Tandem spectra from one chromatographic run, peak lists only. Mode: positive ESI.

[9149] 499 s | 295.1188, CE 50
strong (>30%): 74.3127 127.3750 143.5603 154.7558 160.2648 262.2530

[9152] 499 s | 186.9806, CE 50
strong (>30%): 70.0651
weak (<5%): 49.2423 52.4279 91.7785 156.4334 176.3820 178.4251

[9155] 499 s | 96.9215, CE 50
strong (>30%): 40.1201 40.4104 40.4383 48.7179 56.4442 78.4617

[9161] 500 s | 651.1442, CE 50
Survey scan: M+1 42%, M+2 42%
strong (>30%): 74.9962 181.2061 561.9669

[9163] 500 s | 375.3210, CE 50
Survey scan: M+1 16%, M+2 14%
strong (>30%): 59.9945 130.9937 136.9126 172.9804

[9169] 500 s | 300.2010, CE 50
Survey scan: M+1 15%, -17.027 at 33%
strong (>30%): 55.6778 58.8834 62.4151 64.3128 140.6482 143.1118 174.6902 210.1337

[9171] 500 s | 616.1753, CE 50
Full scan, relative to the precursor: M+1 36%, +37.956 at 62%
strong (>30%): 223.9739 360.1996 498.1494 557.1605 616.1747

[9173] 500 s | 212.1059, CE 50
strong (>30%): 52.4445 58.0650 64.2760 128.1033 143.2080

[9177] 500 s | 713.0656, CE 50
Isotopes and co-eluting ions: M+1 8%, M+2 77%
strong (>30%): 81.5267 96.5817 228.4323

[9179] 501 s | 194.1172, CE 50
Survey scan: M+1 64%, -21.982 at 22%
strong (>30%): 58.0651 135.0439 194.1172
medium (5-30%): 44.9462 107.0494

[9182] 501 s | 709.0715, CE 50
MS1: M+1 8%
strong (>30%): 77.3110 105.4995 153.7827 228.4296 363.1571 467.5234

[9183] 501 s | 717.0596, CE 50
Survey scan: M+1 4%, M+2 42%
strong (>30%): 78.7478 119.8785 136.4599 524.8522 653.9402

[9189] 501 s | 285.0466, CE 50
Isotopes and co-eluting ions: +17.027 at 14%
strong (>30%): 51.9142 152.0319 184.0448 205.9797

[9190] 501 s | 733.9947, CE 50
strong (>30%): 94.9943 351.7630 395.0420 519.3230

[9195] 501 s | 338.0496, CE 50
strong (>30%): 53.1955 61.6332 63.2592 64.8850 199.5938

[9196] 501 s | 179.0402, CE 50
strong (>30%): 41.5000 56.5795 57.0683 105.9403 130.0563 132.5901 139.2609

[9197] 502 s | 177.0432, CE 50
strong (>30%): 42.8190 82.0614 120.3768

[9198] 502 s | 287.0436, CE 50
strong (>30%): 50.7337 72.7284 84.6784 113.1528 140.2691 180.0808 237.8377

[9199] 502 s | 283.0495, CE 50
strong (>30%): 50.9320 50.9707 51.9070 51.9107 52.0827 58.0665 59.0589 60.9202 72.9913 73.0986 88.0393 88.8797 105.1067 117.9869 126.9242 140.9529 168.9543 226.7431 228.9669 230.0703 256.9515 272.6991

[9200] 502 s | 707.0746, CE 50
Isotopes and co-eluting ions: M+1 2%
strong (>30%): 94.3876 100.8812 119.0612 136.0647 140.6645 166.2752 175.6887

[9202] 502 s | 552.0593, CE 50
strong (>30%): 71.6003 76.0646 77.9873 109.7359 131.2309 228.4261

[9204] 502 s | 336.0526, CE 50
strong (>30%): 55.9362 58.6707 69.4849 82.9790 167.0175 183.5592

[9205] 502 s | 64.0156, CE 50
strong (>30%): 43.0317 53.1324

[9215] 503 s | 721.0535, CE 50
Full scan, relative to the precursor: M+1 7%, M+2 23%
strong (>30%): 78.4582 80.5776 167.4615 259.0258 349.4663 692.4998

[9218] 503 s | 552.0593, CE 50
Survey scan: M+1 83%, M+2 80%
strong (>30%): 61.9794 67.5995 87.4469 91.9506 101.9707 238.6642 319.4607

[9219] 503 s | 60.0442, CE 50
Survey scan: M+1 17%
strong (>30%): 43.0178 60.0443
weak (<5%): 42.0337 49.6994 50.6176

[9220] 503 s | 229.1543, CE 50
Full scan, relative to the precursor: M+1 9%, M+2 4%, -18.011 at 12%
strong (>30%): 70.0649 134.8503 175.0114 229.1574

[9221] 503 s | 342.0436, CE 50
strong (>30%): 67.2679 82.1649 111.7998

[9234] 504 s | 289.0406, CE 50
strong (>30%): 55.8058 65.0658 135.6300 142.6168 152.2451

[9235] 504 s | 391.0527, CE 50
strong (>30%): 127.1498 178.8069 265.9194 388.2711

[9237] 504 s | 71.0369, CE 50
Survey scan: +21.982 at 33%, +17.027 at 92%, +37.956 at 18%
strong (>30%): 41.1081 56.4138 59.9421 64.2459

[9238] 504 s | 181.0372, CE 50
strong (>30%): 46.4542 61.5969 67.4032 75.8383 80.3738 132.5799 162.2306

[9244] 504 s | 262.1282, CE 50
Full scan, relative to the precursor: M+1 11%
strong (>30%): 61.3798 62.5315 69.1599 79.0825 85.0286 89.5643 110.3416 147.3416 149.6038 262.1303

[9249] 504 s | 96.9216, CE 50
strong (>30%): 53.4849 75.4219 96.9220

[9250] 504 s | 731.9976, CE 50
strong (>30%): 83.2346 104.1144 113.3701 127.7421

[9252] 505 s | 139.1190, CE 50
strong (>30%): 139.1228
medium (5-30%): 80.9479 92.1104 98.0967 111.0918
weak (<5%): 42.0338 61.9057 70.0653

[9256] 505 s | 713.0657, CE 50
strong (>30%): 88.8251 118.1111 228.4284 338.5697

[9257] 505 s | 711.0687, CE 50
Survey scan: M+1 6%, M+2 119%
strong (>30%): 221.2752 247.8461 270.7953 502.2822

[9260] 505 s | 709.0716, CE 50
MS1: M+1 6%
strong (>30%): 83.2520 86.1883 100.6389 122.7937 216.7989 219.6427 239.8465 287.7478

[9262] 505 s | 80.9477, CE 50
strong (>30%): 80.9478
weak (<5%): 40.5182 72.1040 75.2609 75.6508

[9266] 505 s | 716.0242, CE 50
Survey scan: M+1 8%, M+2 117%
strong (>30%): 86.3895 109.4301 182.0789 275.2007 282.1274

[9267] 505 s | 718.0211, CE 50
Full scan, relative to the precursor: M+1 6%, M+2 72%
strong (>30%): 83.0738 90.7324 94.3392 104.5390 228.4240 342.9406 431.7508

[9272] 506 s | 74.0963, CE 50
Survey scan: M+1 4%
strong (>30%): 74.0964
medium (5-30%): 46.0651

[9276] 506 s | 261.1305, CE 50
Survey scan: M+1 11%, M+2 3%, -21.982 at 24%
strong (>30%): 86.0965 261.1302
medium (5-30%): 82.9451 158.1956 198.2510

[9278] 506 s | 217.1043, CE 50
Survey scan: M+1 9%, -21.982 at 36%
strong (>30%): 80.9478 217.1042
medium (5-30%): 90.9768 95.0657

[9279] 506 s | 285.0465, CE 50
strong (>30%): 50.6977 65.9128 94.9403 101.0257 232.5566

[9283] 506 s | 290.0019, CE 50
strong (>30%): 50.2501 57.2853 65.0117 81.2921 87.5910 107.2878 114.5129

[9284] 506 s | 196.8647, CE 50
strong (>30%): 80.9478
medium (5-30%): 83.5878 177.2692
weak (<5%): 67.7253

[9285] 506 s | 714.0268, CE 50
strong (>30%): 174.7405 226.5131 307.6927 496.8031

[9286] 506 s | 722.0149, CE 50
strong (>30%): 82.0105 83.2134 107.0408 158.5429 206.5533

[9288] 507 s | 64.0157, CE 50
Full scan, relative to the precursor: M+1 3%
strong (>30%): 64.0157
medium (5-30%): 42.0287 52.9968

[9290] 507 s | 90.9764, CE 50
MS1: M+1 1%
strong (>30%): 59.5574 90.9766
medium (5-30%): 71.4143

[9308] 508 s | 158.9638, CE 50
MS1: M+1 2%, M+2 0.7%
strong (>30%): 90.9766
weak (<5%): 48.5830 150.0419

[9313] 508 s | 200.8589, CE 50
strong (>30%): 80.9479 82.9449
medium (5-30%): 51.7355 65.3294

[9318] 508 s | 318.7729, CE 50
strong (>30%): 74.0770 80.9478 82.9450 91.0653 97.1131

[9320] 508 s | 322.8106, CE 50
strong (>30%): 80.9478
medium (5-30%): 77.0533 81.0251 257.1790

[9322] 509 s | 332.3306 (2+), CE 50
strong (>30%): 91.0541 332.3306
medium (5-30%): 80.9478 240.2685
weak (<5%): 139.0336 252.7617 266.7607 617.2980

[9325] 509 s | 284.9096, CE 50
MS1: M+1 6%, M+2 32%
strong (>30%): 80.9477
medium (5-30%): 90.9764
weak (<5%): 53.2402 55.6684 69.7612 143.5907 162.6283 231.5259 278.9693

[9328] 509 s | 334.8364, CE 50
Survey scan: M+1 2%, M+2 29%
strong (>30%): 80.9476 82.9446
medium (5-30%): 90.9768 92.0578

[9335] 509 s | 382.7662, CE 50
strong (>30%): 80.9480
medium (5-30%): 57.9102 64.1142 94.5770 128.5412 216.2788 281.6419 315.2890

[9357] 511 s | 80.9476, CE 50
strong (>30%): 80.9478

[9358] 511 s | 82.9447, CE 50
strong (>30%): 42.0338 82.9448
weak (<5%): 65.8124 65.8173

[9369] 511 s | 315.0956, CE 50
strong (>30%): 63.9424 88.3188 128.1750 297.6519

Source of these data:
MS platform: Thermo Orbitrap Exploris 240
Run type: pooled QC
Sample: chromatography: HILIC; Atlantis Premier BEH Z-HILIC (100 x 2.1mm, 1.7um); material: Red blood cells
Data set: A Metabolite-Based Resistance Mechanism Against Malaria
